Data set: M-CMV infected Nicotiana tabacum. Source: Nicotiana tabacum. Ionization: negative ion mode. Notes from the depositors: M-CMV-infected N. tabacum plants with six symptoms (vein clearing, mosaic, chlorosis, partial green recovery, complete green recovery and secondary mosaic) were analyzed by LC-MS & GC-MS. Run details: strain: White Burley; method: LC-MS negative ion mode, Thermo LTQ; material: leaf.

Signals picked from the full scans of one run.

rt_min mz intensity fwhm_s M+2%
4.99 465.2 9.1e2 13 -
4.99 630.0 8.8e2 2 -
4.99 835.5 7.4e2 6 -
5.00 228.4 5.2e3 5 -
5.00 307.2 4.2e3 2 -
5.00 370.8 1.3e3 6 -
5.00 236.2 1.3e3 3 -
5.00 340.7 1.0e3 5 -
5.00 966.0 1.0e3 5 -
5.00 320.6 1.0e3 2 -
5.00 563.5 7.9e2 3 -
5.00 856.6 6.9e2 6 -
5.00 700.2 2.2e3 2 -
5.00 752.4 1.2e3 5 -
5.00 419.2 1.0e3 5 -
5.00 455.4 9.4e2 9 -
5.00 797.7 8.5e2 6 -
5.00 541.3 8.4e2 6 -
5.00 805.6 7.9e2 8 -
5.00 409.8 7.7e2 3 -
5.00 586.4 7.6e2 4 -
5.01 228.9 6.6e3 47 -
5.01 372.4 1.4e3 3 -
5.01 484.3 1.0e3 3 -
5.01 330.3 9.2e2 8 -
5.01 385.1 8.7e2 3 -
5.01 575.3 8.6e2 11 -
5.01 665.5 8.3e2 2 -
5.01 743.3 7.9e2 7 -
5.01 756.1 7.1e2 3 -
5.02 356.7 3.2e3 14 -
5.02 321.3 1.9e3 2 -
5.02 336.9 1.5e3 3 -
5.02 583.5 1.4e3 3 -
5.02 621.5 9.7e2 9 -
5.02 772.7 8.7e2 8 -
5.02 423.3 8.2e2 4 -
5.02 928.2 7.1e2 6 -
5.03 86.0 1.1e3 6 -
5.03 527.4 1.1e3 4 -
5.03 719.3 9.2e2 6 -
5.03 376.5 8.9e2 5 -
5.03 710.6 8.8e2 13 -
5.03 801.7 9.8e2 5 -
5.03 673.1 9.3e2 2 -
5.03 844.6 9.2e2 4 -
5.03 553.4 9.0e2 5 -
5.03 655.3 8.2e2 8 -
5.03 773.4 8.0e2 2 -
5.04 221.2 5.7e3 2 -
5.04 427.2 5.1e3 2 -
5.04 428.1 3.9e3 2 -
5.04 707.4 3.7e3 2 -
5.04 239.1 3.5e3 3 -
5.04 111.1 3.3e3 32 -
5.04 380.4 2.8e3 3 -
5.04 235.1 2.7e3 2 -
5.04 381.2 2.4e3 3 -
5.04 449.3 2.3e3 3 -
5.04 400.4 2.1e3 3 -
5.04 222.2 1.8e3 2 -
5.04 431.0 1.8e3 2 -
5.04 379.4 1.8e3 5 -
5.04 987.1 1.7e3 2 -
5.04 469.4 1.6e3 1 -
5.04 142.2 1.3e3 7 -
5.04 415.2 1.2e3 7 -
5.04 417.0 1.2e3 3 -
5.04 289.2 1.1e3 10 -
5.04 398.6 8.3e2 5 -
5.04 420.7 7.7e2 3 -
5.05 313.3 6.4e3 2 -
5.05 474.8 5.5e3 2 -
5.05 106.2 4.8e3 12 -
5.05 250.9 4.0e3 27 -
5.05 697.1 3.8e3 2 -
5.05 413.0 3.4e3 2 -
5.05 491.4 1.6e3 4 -
5.05 661.4 8.7e2 5 -
5.05 876.6 8.6e2 4 -
5.05 646.2 8.1e2 3 -
5.05 931.2 7.0e2 4 -
5.05 653.5 6.9e2 10 -
5.06 305.3 6.3e3 2 -
5.06 401.0 3.0e3 11 -
5.06 282.4 1.2e3 7 -
5.06 509.3 1.2e3 3 -
5.06 389.0 1.2e3 7 -
5.06 547.4 9.8e2 8 -
5.06 443.0 9.7e2 4 -
5.06 730.5 7.6e2 4 -
5.07 523.3 4.3e3 3 -
5.07 287.2 1.4e3 5 -
5.07 498.8 7.0e2 4 -
5.07 424.5 2.5e3 3 -
5.07 887.4 1.6e3 6 -
5.07 247.1 1.5e3 2 -
5.07 629.5 1.4e3 6 -
5.07 663.3 1.1e3 6 -
5.07 709.4 9.1e2 6 -
